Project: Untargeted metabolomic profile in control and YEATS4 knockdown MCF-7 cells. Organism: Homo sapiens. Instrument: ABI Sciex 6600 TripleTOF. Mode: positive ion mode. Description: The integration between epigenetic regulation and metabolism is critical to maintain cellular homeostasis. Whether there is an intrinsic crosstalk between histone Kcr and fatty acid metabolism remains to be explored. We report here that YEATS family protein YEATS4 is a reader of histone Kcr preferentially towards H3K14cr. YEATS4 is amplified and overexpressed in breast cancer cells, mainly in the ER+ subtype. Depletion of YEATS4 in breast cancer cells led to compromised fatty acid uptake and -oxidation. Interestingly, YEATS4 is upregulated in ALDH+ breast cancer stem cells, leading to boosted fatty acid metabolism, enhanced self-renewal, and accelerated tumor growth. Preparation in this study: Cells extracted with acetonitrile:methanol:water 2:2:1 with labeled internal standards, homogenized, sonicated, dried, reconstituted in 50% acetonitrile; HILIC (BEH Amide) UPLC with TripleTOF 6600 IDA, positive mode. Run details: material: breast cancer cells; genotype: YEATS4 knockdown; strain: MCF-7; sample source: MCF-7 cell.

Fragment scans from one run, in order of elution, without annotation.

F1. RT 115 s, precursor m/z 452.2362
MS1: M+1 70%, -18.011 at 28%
86.100	41
98.990	28
104.056	14
120.084	100
136.063	28
139.053	14
145.129	14
146.063	28
149.064	14
279.185	28

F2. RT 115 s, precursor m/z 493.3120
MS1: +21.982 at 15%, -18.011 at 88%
61.028	8
67.058	8
69.071	8
83.089	8
95.090	15
109.083	15
111.116	8
155.017	23
265.267	15
339.305	100

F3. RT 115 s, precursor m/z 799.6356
115.075	20
136.060	20
170.791	20
182.112	20
184.084	100
185.085	20
339.310	60
575.166	40
740.471	40
781.598	80

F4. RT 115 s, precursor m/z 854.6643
184.077	44
544.356	13
599.524	6
753.565	6
754.565	6
756.581	6
769.563	6
795.521	13
817.665	6
854.660	100

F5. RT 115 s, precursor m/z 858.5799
179.151	20
184.075	100
185.077	20
196.862	20
343.400	40
738.629	40
799.546	40
814.581	40
840.589	40
854.668	80

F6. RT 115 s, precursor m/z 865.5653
184.081	39
530.031	16
701.527	16
730.546	16
780.585	57
799.593	16
808.600	16
858.637	31
861.213	16
865.574	100

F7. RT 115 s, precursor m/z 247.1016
85.086	13
87.029	26
88.037	26
89.032	13
98.882	13
99.060	13
102.046	13
106.041	13
124.126	13
136.067	100

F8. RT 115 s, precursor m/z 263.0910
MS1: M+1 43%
73.063	33
74.061	67
75.070	33
78.987	33
81.040	33
105.037	33
136.068	67
144.076	67
190.072	67
192.044	100

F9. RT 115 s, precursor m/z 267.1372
81.049	39
98.987	39
122.077	100
123.081	68
124.090	46
136.065	42
137.068	24
139.103	24
167.103	24
209.152	24

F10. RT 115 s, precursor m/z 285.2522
43.055	19
57.072	19
60.082	19
81.073	19
159.099	37
171.096	37
186.109	37
214.107	100
239.080	37
242.110	56

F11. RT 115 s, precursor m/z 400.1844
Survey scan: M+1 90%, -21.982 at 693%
72.032	20
97.902	20
98.983	20
107.090	20
123.089	20
124.839	20
130.089	20
136.065	40
155.102	20
400.189	100

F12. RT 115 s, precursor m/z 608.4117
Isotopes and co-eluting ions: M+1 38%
45.033	38
89.060	100
133.094	51
177.119	64
184.081	26
221.146	26
309.198	26
353.225	26
400.194	26
591.390	80

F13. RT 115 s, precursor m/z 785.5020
86.099	4
184.079	100
185.083	16
644.561	9
700.522	10
758.608	4
776.608	26

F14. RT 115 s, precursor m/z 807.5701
86.100	6
184.079	100
185.079	19
496.364	6
644.564	8
666.553	6
700.545	6
748.539	6
785.635	61

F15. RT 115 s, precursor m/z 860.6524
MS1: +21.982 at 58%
83.042	5
125.006	5
184.079	25
185.083	9
204.204	5
211.209	5
284.356	9
539.579	9
807.601	79
860.664	100

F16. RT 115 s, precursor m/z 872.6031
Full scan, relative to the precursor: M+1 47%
133.101	25
138.994	50
184.082	25
237.958	25
245.236	25
270.918	25
599.527	50
726.514	50
729.551	50
860.648	100

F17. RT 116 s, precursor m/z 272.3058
69.078	50
70.070	50
75.032	100
85.103	50
93.082	50
93.923	50
94.070	50
105.076	50
107.087	50
111.027	50

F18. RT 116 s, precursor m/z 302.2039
57.069	20
60.045	20
63.935	20
67.056	20
70.065	40
72.991	20
93.058	20
97.083	20
232.119	60
302.203	100

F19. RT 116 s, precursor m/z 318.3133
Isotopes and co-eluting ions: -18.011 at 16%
43.017	20
60.045	100
61.031	20
71.898	20
81.075	20
86.059	40
147.094	40
148.091	40
272.123	40
282.291	60

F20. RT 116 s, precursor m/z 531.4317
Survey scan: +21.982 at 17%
71.086	33
105.004	100
116.146	33
177.102	33
203.127	33
212.959	33
240.144	67
244.152	33
352.343	67
485.287	67

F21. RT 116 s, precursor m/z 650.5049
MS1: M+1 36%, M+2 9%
184.077	100
650.497	30

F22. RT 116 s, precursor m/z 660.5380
40.925	5
73.047	5
86.099	5
181.167	5
184.079	100
185.077	5
234.078	10
387.167	10
519.475	47
651.519	25

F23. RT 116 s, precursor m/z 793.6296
60.071	15
144.095	15
184.081	76
185.083	15
221.788	15
276.206	15
450.319	15
519.465	46
652.556	100
691.099	30

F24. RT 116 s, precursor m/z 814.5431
67.045	20
184.084	100
503.315	60
652.553	40
711.407	40
729.559	60
754.584	40
755.515	40
793.620	40
796.592	60

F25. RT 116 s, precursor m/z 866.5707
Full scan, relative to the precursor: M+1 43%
75.080	25
87.979	25
92.989	25
184.084	75
742.515	75
770.558	50
781.575	100
814.665	100
848.553	50
866.570	99

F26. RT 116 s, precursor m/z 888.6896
92.993	33
151.836	33
184.090	67
409.369	33
444.045	33
451.023	33
496.023	33
544.697	33
848.614	67
866.545	100

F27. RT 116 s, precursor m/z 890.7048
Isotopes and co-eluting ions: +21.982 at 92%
57.036	16
139.161	16
144.897	16
157.197	16
177.825	16
184.086	16
599.524	32
888.518	32
888.652	32
890.706	100

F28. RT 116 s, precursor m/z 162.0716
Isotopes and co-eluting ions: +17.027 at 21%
70.067	25
80.052	25
85.030	25
90.036	50
99.047	25
107.066	50
117.049	50
134.072	100
144.064	50
162.070	75

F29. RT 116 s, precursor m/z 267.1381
57.033	25
81.047	59
98.988	33
122.074	98
123.079	100
124.093	25
136.065	76
137.072	44
151.103	17
237.141	25

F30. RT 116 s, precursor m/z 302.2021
40.929	20
55.053	20
57.072	20
60.045	40
70.065	60
97.103	40
154.077	40
232.125	80
266.254	40
302.205	100

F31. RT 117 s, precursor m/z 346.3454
57.919	25
60.044	100
74.060	25
83.087	25
91.062	25
98.985	75
109.102	50
181.059	50
310.316	50
328.333	50

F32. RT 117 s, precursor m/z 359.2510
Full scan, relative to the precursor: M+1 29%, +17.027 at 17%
86.007	11
95.090	11
97.015	11
111.046	11
116.055	11
238.220	100
279.190	21
296.220	21
314.223	21
342.231	16

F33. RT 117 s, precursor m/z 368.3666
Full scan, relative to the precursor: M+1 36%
67.056	20
85.067	20
97.108	40
140.033	20
156.051	20
177.153	40
185.096	20
238.229	20
264.279	20
309.294	100

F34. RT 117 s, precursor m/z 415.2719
70.067	29
86.098	19
134.085	34
141.106	52
157.139	7
169.102	100
229.163	16
247.179	10
282.189	16
300.210	9

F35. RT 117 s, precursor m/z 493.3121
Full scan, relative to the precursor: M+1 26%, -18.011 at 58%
69.072	10
134.085	14
141.107	14
155.011	19
169.106	19
247.172	10
265.274	10
282.192	10
339.302	100
475.301	19

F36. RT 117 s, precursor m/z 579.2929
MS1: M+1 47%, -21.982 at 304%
184.088	31
195.009	47
247.238	16
255.127	16
265.235	16
339.297	31
383.264	16
475.289	16
561.270	31
579.292	100

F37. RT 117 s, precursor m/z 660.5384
52.969	10
86.101	10
184.082	100
195.001	10
295.797	10
309.203	10
317.677	10
350.264	10
519.468	67
579.292	19

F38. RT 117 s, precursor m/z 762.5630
184.078	100
185.088	6
186.084	7
621.514	15
728.553	5
744.560	8

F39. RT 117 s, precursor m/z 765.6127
155.034	5
156.059	5
184.080	54
185.088	9
621.510	14
623.526	9
624.538	100
744.591	9
747.589	14
762.623	92

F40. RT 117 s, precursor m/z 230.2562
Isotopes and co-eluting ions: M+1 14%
42.968	33
44.050	100
55.933	33
57.072	100
58.070	33
72.080	33
86.098	33
146.102	33
156.019	33
158.041	33

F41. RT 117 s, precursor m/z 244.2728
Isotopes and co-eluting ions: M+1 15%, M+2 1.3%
43.057	50
55.055	49
57.071	69
71.086	44
81.074	64
83.087	100
93.071	46
97.104	69
130.065	43
163.152	44

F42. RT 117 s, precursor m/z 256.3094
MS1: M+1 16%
41.039	4
43.056	4
45.036	4
57.072	10
58.065	4
60.081	28
71.086	4
85.106	4
89.064	6
256.309	100

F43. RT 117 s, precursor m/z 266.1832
136.065	100
256.307	14

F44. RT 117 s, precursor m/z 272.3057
43.053	50
57.071	75
70.067	100
75.028	100
93.071	75
95.052	50
107.091	50
111.020	50
136.065	100
254.295	75

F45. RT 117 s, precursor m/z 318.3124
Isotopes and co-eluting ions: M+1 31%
43.052	20
60.048	100
74.063	20
91.061	20
93.062	20
113.061	40
144.091	40
252.271	40
264.281	40
282.286	60

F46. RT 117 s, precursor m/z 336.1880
41.000	8
60.045	8
79.056	15
83.064	8
98.026	8
105.073	67
160.047	15
161.048	15
177.074	15
336.185	100

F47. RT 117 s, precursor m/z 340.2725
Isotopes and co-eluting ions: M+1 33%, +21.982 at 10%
69.072	25
96.082	33
114.094	33
120.068	17
136.068	25
209.168	74
226.196	25
227.184	55
281.260	33
322.263	100

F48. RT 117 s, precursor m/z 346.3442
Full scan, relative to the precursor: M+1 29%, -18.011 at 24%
57.068	50
60.048	100
74.061	100
91.058	100
95.087	100
98.995	100
107.056	50
139.040	100
162.096	100
181.089	100

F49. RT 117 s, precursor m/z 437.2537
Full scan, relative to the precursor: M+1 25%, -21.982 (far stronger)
60.044	7
104.902	7
116.074	15
147.079	7
179.960	7
257.318	7
340.157	7
362.995	7
419.238	15
437.248	100

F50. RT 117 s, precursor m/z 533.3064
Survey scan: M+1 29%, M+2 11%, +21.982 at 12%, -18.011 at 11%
57.932	8
143.022	8
144.020	8
176.999	16
177.114	8
195.013	24
339.302	16
437.242	16
441.251	16
533.310	100

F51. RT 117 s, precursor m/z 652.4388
45.036	16
89.064	49
131.075	16
133.091	66
177.115	33
184.077	100
185.085	49
186.084	49
533.310	33
635.430	33

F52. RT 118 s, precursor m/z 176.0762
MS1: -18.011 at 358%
43.018	17
81.070	17
95.090	17
97.070	51
103.056	25
130.072	100
131.074	25
132.049	33
133.056	41
158.080	17

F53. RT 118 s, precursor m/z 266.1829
136.065	100

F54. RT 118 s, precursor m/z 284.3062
57.070	14
69.070	14
73.029	21
89.064	14
136.065	100
169.066	14
194.051	21
211.081	14
238.097	14
266.298	21

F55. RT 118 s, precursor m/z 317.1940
44.048	21
74.066	21
86.099	100
104.072	42
115.087	42
119.086	21
136.063	21
143.083	42
147.086	65
257.111	31

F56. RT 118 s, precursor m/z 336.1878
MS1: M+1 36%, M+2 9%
77.043	4
79.056	7
89.062	4
105.072	67
114.039	4
115.043	4
132.030	4
150.168	7
232.128	11
336.188	100

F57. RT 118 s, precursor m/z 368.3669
79.056	19
81.069	19
87.049	37
89.059	19
95.089	19
97.108	19
114.040	19
140.026	19
309.297	100
336.183	56

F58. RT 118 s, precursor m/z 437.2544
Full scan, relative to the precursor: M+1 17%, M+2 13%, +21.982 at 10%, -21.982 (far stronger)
84.044	6
102.029	6
135.083	6
139.926	6
190.142	6
193.885	6
221.023	6
309.292	13
393.236	13
437.254	100

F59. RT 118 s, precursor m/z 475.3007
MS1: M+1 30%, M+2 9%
83.084	25
85.105	25
95.085	25
98.994	25
137.008	50
137.141	25
155.018	50
339.310	75
437.254	100
475.305	50

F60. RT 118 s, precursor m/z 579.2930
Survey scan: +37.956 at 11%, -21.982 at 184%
133.088	50
163.819	50
184.071	50
195.009	100
208.244	50
235.051	50
238.296	50
290.329	50
294.105	50
339.305	100

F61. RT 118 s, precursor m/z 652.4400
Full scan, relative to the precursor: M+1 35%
86.100	13
89.062	50
133.093	63
177.116	38
184.081	100
185.089	25
186.084	25
221.142	13
265.178	25
635.427	38

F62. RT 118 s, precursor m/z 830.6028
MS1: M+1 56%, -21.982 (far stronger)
147.825	3
156.937	3
168.068	6
174.117	3
184.083	25
247.831	3
635.403	6
647.522	9
771.538	9
830.608	100

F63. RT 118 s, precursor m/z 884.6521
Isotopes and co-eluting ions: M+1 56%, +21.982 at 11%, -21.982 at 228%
86.097	2
138.152	2
149.128	2
184.077	25
185.083	2
647.519	4
755.592	4
771.538	4
830.616	21
884.652	100

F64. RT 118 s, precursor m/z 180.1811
45.037	29
55.055	15
57.073	15
67.041	15
68.024	15
79.054	29
95.039	29
97.993	44
107.052	100
110.065	29

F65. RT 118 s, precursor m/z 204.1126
55.055	10
58.997	33
81.073	14
86.992	24
103.960	14
130.070	14
131.071	100
132.049	19
133.051	48
158.085	14

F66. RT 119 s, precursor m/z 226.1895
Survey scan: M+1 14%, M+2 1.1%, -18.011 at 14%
41.040	31
44.015	31
55.056	100
57.070	51
69.069	51
81.071	58
83.090	100
93.073	51
95.090	51
107.090	41

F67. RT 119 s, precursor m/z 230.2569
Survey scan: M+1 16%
41.040	25
44.050	50
55.054	25
57.072	50
58.065	100
62.062	50
71.085	50
79.053	25
83.087	50
97.103	50

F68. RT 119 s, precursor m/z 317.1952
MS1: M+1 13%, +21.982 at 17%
72.081	25
86.099	50
91.055	25
104.076	25
115.089	62
143.089	50
147.086	100
157.080	25
163.152	25
175.114	25

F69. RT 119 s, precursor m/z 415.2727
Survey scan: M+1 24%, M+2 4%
70.066	35
86.099	34
134.084	26
141.107	37
169.104	100
185.137	4
229.165	10
247.174	17
282.197	14
300.205	5

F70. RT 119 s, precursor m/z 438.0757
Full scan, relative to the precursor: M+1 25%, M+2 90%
86.099	19
134.089	25
139.030	25
141.104	32
157.136	13
169.104	100
229.148	13
247.179	13
282.197	19
300.213	13

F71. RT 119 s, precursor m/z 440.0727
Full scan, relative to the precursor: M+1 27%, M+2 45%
91.957	5
139.040	5
141.039	5
211.036	5
226.190	10
236.151	5
279.780	5
378.164	5
438.077	20
440.071	100

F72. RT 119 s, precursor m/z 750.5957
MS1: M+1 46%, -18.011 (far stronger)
86.100	4
125.004	4
184.079	67
185.081	6
440.086	4
496.368	4
609.535	6
716.541	4
732.584	6
750.586	100

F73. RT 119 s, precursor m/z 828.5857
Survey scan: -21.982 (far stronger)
125.001	14
183.186	14
184.083	81
645.521	28
679.573	43
727.530	28
743.553	28
769.501	28
810.575	28
820.601	100

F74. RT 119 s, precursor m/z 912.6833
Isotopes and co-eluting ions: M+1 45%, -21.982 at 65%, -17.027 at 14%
114.989	7
184.075	38
219.140	7
373.065	7
399.366	7
536.099	7
553.493	7
569.793	7
828.588	34
912.680	100

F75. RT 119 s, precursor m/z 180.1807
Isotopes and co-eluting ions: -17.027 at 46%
42.035	25
45.037	100
55.061	50
57.078	25
62.930	25
70.046	25
77.034	25
81.071	50
97.997	75
107.056	100

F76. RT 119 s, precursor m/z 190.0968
41.043	14
42.035	28
55.054	42
58.995	100
67.054	42
86.100	28
86.997	28
118.067	28
134.067	28
145.088	28

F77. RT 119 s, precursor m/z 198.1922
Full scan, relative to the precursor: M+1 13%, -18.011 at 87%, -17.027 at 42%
41.041	67
42.037	33
44.053	33
54.033	33
55.055	67
69.072	67
72.045	33
84.084	100
100.076	67
121.101	67

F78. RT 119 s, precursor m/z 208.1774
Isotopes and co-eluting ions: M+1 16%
57.074	8
59.051	8
91.054	8
96.049	12
120.085	8
123.071	12
164.044	8
192.149	28
193.153	76
208.179	100

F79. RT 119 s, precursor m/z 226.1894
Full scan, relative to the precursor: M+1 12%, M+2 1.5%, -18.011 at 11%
55.055	82
57.070	47
69.072	67
79.056	29
81.074	100
83.086	81
93.074	47
95.093	29
97.104	31
107.090	40

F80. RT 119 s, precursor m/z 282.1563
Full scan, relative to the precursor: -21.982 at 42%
55.057	9
57.072	18
71.089	9
73.031	9
81.071	27
83.074	9
136.063	100
149.100	18
191.149	18
223.978	18

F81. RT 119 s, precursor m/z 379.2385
112.115	22
120.090	11
135.067	11
136.068	67
143.101	11
172.142	100
180.107	22
259.182	11
267.177	22
319.212	22

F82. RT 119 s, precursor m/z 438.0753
105.052	100
111.141	100
112.083	100
139.035	100
172.138	100
212.256	100
221.256	100
225.767	100
267.165	100
279.152	100

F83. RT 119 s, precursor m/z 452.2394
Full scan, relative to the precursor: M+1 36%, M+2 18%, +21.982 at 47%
47.014	6
86.097	18
104.056	12
120.084	100
136.063	12
146.072	12
155.076	6
279.181	30
438.080	12
438.271	12

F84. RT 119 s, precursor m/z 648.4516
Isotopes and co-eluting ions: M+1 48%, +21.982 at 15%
89.060	7
184.080	100
279.174	7
507.466	7
631.402	7
648.459	38

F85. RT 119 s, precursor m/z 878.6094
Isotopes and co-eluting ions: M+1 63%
184.079	100
437.254	6
507.396	6
548.380	6
577.555	6
578.490	6
631.366	12
648.463	25
754.591	12
780.588	12

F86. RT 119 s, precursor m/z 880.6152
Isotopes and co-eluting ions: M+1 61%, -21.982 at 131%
184.080	44
265.892	9
434.970	9
501.103	9
509.278	9
524.693	9
646.900	9
754.584	9
878.630	26
880.605	100

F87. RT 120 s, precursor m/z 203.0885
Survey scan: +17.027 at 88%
130.069	81
132.049	100
157.079	14
158.067	5

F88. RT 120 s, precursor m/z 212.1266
45.035	19
53.039	13
77.038	19
92.054	13
94.070	26
119.063	100
130.069	19
132.049	32
152.039	19
195.102	19

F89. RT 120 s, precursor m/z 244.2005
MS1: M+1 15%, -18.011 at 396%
57.071	33
69.072	49
81.070	64
83.087	100
93.071	36
95.089	50
97.103	65
107.087	49
163.152	40
180.181	40

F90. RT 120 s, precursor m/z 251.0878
55.056	5
69.070	5
95.087	5
107.087	5
121.105	7
136.068	5
137.049	100
180.179	12
196.973	9
223.987	13

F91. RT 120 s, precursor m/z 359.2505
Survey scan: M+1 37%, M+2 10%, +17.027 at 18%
81.073	16
97.011	24
137.050	24
139.058	24
238.224	100
269.117	32
279.190	55
296.225	40
314.228	24
342.234	24

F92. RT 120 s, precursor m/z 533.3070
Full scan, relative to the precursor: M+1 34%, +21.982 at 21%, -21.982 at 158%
55.016	9
70.905	9
109.103	18
195.013	37
279.176	18
296.218	27
339.315	18
515.293	18
520.805	18
533.310	100

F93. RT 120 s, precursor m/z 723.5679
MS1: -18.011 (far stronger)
71.885	7
86.098	7
89.059	7
150.106	7
184.080	56
185.083	30
186.080	7
194.984	7
533.300	30
723.562	100

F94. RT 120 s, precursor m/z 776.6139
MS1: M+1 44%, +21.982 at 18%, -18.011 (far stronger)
184.080	50
522.365	2
758.596	8
776.616	100

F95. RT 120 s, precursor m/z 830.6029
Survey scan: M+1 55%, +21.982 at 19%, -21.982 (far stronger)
184.082	31
612.956	4
635.530	4
647.532	7
758.596	12
771.545	4
776.620	69
812.597	4
830.607	100

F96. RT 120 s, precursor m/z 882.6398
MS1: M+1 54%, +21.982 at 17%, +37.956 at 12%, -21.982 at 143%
128.084	4
164.893	4
167.076	4
184.079	49
185.087	9
243.134	4
257.316	4
823.526	9
858.641	21
882.642	100

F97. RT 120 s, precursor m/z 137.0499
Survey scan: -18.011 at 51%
55.033	9
66.012	9
67.026	9
68.017	9
77.046	9
78.016	9
94.069	18
110.037	27
120.042	100
137.050	18

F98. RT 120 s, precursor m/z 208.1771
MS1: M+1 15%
43.020	2
56.049	2
59.051	4
74.064	4
123.071	11
142.092	4
178.131	4
192.143	9
193.151	18
208.177	100

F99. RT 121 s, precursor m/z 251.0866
59.051	8
137.050	100
196.975	6
223.980	12

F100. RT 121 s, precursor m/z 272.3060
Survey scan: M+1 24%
43.056	14
44.050	14
56.965	14
57.072	14
62.065	14
69.071	21
70.066	100
75.026	28
93.071	21
141.107	21
